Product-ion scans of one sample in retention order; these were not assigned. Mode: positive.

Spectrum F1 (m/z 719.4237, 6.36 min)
m/z, 相対強度
717.3804, 999
520.2955, 25
519.2900, 83
492.2643, 84
491.2628, 313
469.2047, 35
468.1927, 30
467.1898, 122
442.1789, 30
441.1724, 122
307.2230, 21
251.1280, 40
249.1115, 119
243.0845, 34

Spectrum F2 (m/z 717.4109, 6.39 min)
m/z, 相対強度
715.4409, 132
555.3191, 116
493.2790, 73
492.2615, 222
491.2588, 999
469.2072, 139
468.1889, 77
467.1871, 301
441.1862, 111
337.2789, 81
323.2706, 101
307.2207, 180
301.1075, 77
251.1193, 122
249.1121, 350
227.1277, 73
164.0752, 80
121.1004, 87

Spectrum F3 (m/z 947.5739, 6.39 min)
m/z, 相対強度
501.2365, 22
487.2722, 41
486.2668, 295
486.1898, 23
485.2651, 999
359.2594, 61
338.2755, 27
337.2747, 174
148.9974, 311

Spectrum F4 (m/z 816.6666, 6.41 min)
m/z, 相対強度
799.6128, 181
798.6310, 350
674.4999, 242
673.4946, 183
647.8696, 238
634.3857, 185
383.2818, 235
373.1832, 387
335.2627, 191
255.2110, 999
239.2396, 749
189.1625, 204
173.1259, 245
161.1312, 488
155.0705, 198
147.1153, 209
114.0891, 367
109.1003, 228

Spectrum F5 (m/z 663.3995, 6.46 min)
m/z, 相対強度
622.0205, 663
611.3872, 182
492.2604, 651
491.2655, 999
414.1746, 299
413.1754, 668
307.2143, 373
257.1440, 196
230.0509, 191
229.1562, 285
195.0969, 383
173.1207, 215
147.0809, 194
139.1307, 210
135.1178, 287
133.0987, 247
127.0410, 198
93.0544, 187

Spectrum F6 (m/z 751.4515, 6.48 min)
m/z, 相対強度
749.4180, 376
748.4288, 145
622.0266, 227
589.3795, 159
519.3018, 213
474.1935, 206
473.1990, 999
255.1171, 179

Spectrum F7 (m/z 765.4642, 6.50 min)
m/z, 相対強度
763.4131, 652
705.9846, 169
663.3754, 666
516.2559, 161
515.2487, 379
492.2552, 245
491.2622, 999
348.0320, 157
328.1526, 159
297.1667, 446
290.9761, 163
279.1537, 177
191.0341, 163
124.1244, 181
107.0867, 169
95.0857, 285
86.0949, 157

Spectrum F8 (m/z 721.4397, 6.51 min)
m/z, 相対強度
719.3976, 999
718.3942, 562
647.6181, 234
494.2801, 359
493.2856, 816
493.2369, 268
492.2762, 274
470.2206, 245
469.2035, 505
335.2541, 271
306.1270, 317
227.1263, 220
227.0883, 265
215.0889, 274
184.0714, 280
145.0941, 231

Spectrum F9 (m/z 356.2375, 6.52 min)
m/z, 相対強度
257.1017, 101
215.1121, 50
187.0727, 80
185.0946, 76
184.0673, 57
175.0760, 82
157.0961, 54
154.1234, 51
147.0497, 68
145.0614, 98
136.0459, 272
135.1139, 57
135.0779, 61
135.0425, 999
131.0491, 130
121.0986, 65
105.0304, 58
103.0523, 72

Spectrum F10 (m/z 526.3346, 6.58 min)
m/z, 相対強度
421.2674, 22
354.3009, 121
342.3073, 254
341.3055, 999
301.1522, 26
285.2732, 25
279.1508, 21
275.1512, 32
267.2685, 42
184.0739, 30
173.0200, 104
155.0091, 184
106.0483, 38
98.9844, 95
98.9688, 26
88.0380, 33

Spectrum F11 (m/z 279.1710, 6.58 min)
m/z, 相対強度
275.1515, 128
257.1443, 24
167.0305, 32
150.0269, 88
149.0231, 999
121.0278, 114

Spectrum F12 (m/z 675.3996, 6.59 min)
m/z, 相対強度
515.3467, 668
493.2180, 322
491.2634, 999
475.2142, 374
428.2128, 322
427.1900, 343
425.1755, 695
307.2272, 580
283.1432, 513
263.1472, 319
257.0115, 413
233.1915, 343
227.1306, 501
218.9927, 459
181.1215, 574
159.1159, 355
131.0857, 361
109.1024, 319

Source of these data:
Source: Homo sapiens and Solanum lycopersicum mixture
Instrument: maXis
Study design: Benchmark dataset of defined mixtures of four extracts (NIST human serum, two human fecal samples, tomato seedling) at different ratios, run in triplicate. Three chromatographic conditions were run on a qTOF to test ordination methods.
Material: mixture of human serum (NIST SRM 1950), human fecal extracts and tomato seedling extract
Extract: 70/30 methanol/water, SPE Oasis HLB
Serum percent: 0
Dataset: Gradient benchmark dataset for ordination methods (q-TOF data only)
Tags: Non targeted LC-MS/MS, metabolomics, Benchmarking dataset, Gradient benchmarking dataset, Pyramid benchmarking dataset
